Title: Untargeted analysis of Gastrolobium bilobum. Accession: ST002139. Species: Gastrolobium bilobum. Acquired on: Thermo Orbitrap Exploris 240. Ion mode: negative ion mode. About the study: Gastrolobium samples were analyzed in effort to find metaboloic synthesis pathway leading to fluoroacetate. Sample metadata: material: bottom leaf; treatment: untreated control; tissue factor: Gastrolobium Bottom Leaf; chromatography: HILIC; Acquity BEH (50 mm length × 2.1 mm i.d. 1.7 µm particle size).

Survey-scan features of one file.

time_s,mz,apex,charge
76,189.077,2.0e5,-
76,439.182,1.3e5,-
76,423.060,5.6e4,-
76,361.109,1.4e5,-
76,360.115,6.6e4,-
76,197.890,2.0e5,-
76,68.996,1.3e5,-
76,487.125,7.5e4,-
76,191.932,6.3e4,-
76,338.859,5.3e4,-
76,427.162,5.2e4,-
76,497.151,4.9e4,-
76,255.012,4.7e4,-
76,161.082,2.0e5,-
77,539.214,5.8e4,-
77,161.885,5.6e4,-
77,275.880,5.5e4,-
77,359.111,4.7e5,-
77,437.127,4.0e5,1
77,182.897,6.0e4,-
77,144.992,4.8e4,-
77,179.038,5.0e4,-
77,229.000,1.2e5,-
77,470.188,8.2e4,-
77,492.136,6.5e4,-
77,472.167,5.8e4,-
77,345.987,4.9e4,-
77,360.055,4.8e5,-
77,381.115,5.4e4,-
77,379.100,2.0e5,-
77,362.110,8.4e4,-
78,293.071,1.3e5,-
78,465.144,1.0e5,-
78,444.172,2.1e5,-
78,307.856,5.2e4,-
78,135.042,4.8e4,-
78,310.050,4.1e5,1
78,427.182,1.9e5,-
78,291.036,1.3e5,-
78,410.052,1.1e5,-
78,227.057,9.6e4,-
78,436.073,8.3e4,-
78,350.073,2.2e5,-
78,361.058,8.4e4,-
78,501.195,8.3e4,-
78,162.893,4.8e4,-
78,423.179,1.5e5,1
78,288.965,1.2e5,-
78,257.947,1.0e5,-
78,505.229,2.2e5,1
78,297.046,1.8e5,-
78,362.875,1.5e5,-
78,519.172,7.9e4,-
78,308.062,6.8e4,-
78,274.950,5.9e4,-
78,216.944,5.3e5,-
78,478.157,3.4e5,1
78,73.030,1.5e5,-
78,231.012,1.0e5,-
78,284.932,1.0e5,-
78,185.007,6.9e4,-
79,461.167,2.1e5,1
79,356.120,1.3e5,-
79,339.130,1.2e5,-
79,257.028,7.6e4,-
79,491.213,6.4e4,-
79,451.138,5.6e4,-
79,218.945,5.0e4,-
79,301.015,2.1e5,-
79,141.868,1.4e5,-
79,214.918,1.1e5,-
79,199.942,6.9e4,-
79,207.051,6.5e4,-
79,553.287,5.0e4,-
79,206.915,2.5e5,-
79,201.997,6.9e4,-
79,283.031,6.8e4,-
79,195.855,6.4e4,-
79,197.808,6.1e4,-
79,243.932,6.0e4,-
79,172.954,6.0e4,-
79,180.813,4.9e4,-
79,255.822,2.5e5,-
79,288.929,1.1e5,-
79,381.031,9.1e4,-
79,208.912,8.7e4,-
79,202.018,6.8e4,-
79,297.869,4.7e4,-
79,189.004,5.7e5,1
79,59.014,2.9e5,-
79,257.819,2.7e5,-
79,161.009,2.3e5,-
79,242.892,1.0e5,-
79,259.816,1.0e5,-
79,269.911,8.8e4,-
79,244.889,8.4e4,-
79,185.926,7.7e4,-
79,80.002,4.7e4,-
79,261.892,1.0e5,-
79,192.900,9.5e4,-
79,190.888,8.3e4,-
79,263.889,7.4e4,-
79,425.130,7.0e4,-
79,197.852,6.9e4,-
79,565.287,6.4e4,-
79,187.889,5.8e4,-
79,354.112,5.5e4,-
79,467.213,5.3e4,-
79,299.866,4.8e4,-
79,242.015,3.7e5,-
79,255.011,4.7e4,-
80,297.083,1.2e5,-
80,205.994,8.6e4,-
80,353.109,4.2e5,-
80,224.005,2.0e5,-
80,293.013,1.7e5,-
80,343.080,1.6e5,-
80,68.996,9.4e4,-
80,227.059,8.4e4,-
80,315.833,5.8e4,-
80,199.850,5.5e4,-
80,232.764,5.4e4,-
80,475.182,2.7e5,-
80,293.049,2.1e5,-
80,179.056,1.5e5,-
80,214.996,1.3e5,-
80,421.096,8.2e4,-
80,343.046,7.7e4,-
80,149.046,6.4e4,-
80,304.029,5.5e4,-
80,314.109,5.0e5,1
80,93.008,4.8e5,-
80,159.030,2.3e5,-
80,177.063,6.3e4,-
80,427.161,6.1e4,-
80,267.848,5.3e4,-
80,465.118,5.1e4,-
80,297.119,4.0e5,1
80,287.090,1.7e5,-
80,202.928,1.5e5,-
80,245.984,1.4e5,-
80,492.136,1.0e5,-
80,475.147,6.7e4,-
80,220.018,5.3e4,-
80,189.077,3.3e5,-
80,215.033,1.9e5,-
80,365.106,1.0e5,-
80,351.057,9.4e4,-
80,455.177,7.1e4,-
80,472.167,6.8e4,-
80,217.030,6.5e4,-
80,253.998,6.5e4,-
80,301.106,5.7e4,-
80,493.176,4.8e4,-
80,208.062,9.4e4,-
80,343.009,6.3e4,-
80,164.072,5.9e4,-
81,437.122,3.6e5,1
81,470.188,8.9e4,-
81,275.002,5.0e4,-
81,311.135,1.7e5,-
81,453.198,1.2e5,-
81,515.138,9.5e4,-
81,401.145,6.7e4,-
81,325.184,6.1e4,-
81,51.572,5.6e4,-
81,281.950,5.4e4,-
81,547.167,5.3e4,-
81,307.856,5.6e4,-
81,505.156,8.4e4,-
81,338.859,8.0e4,-
81,442.157,5.8e4,-
81,328.125,1.2e5,-
81,466.193,7.6e4,-
81,391.115,6.3e4,-
81,166.994,4.8e4,-
81,348.859,9.0e4,-
81,497.167,8.8e4,-
81,570.277,7.1e4,-
81,159.879,6.0e4,-
81,184.984,5.0e4,-
81,183.848,5.1e4,-
82,248.080,2.8e5,2
82,316.739,1.2e5,-
82,553.287,7.6e4,-
82,57.035,6.1e4,-
82,188.888,5.8e4,-
82,358.136,5.7e4,-
82,321.904,4.8e4,-
82,185.866,2.3e5,-
82,143.865,9.6e4,-
82,178.815,9.3e4,-
82,311.169,8.4e4,-
82,341.145,6.9e4,-
82,195.895,5.9e4,-
82,191.855,3.8e5,-
82,243.899,7.1e4,-
82,61.989,5.1e4,-
82,153.900,1.0e5,-
82,467.214,6.0e4,-
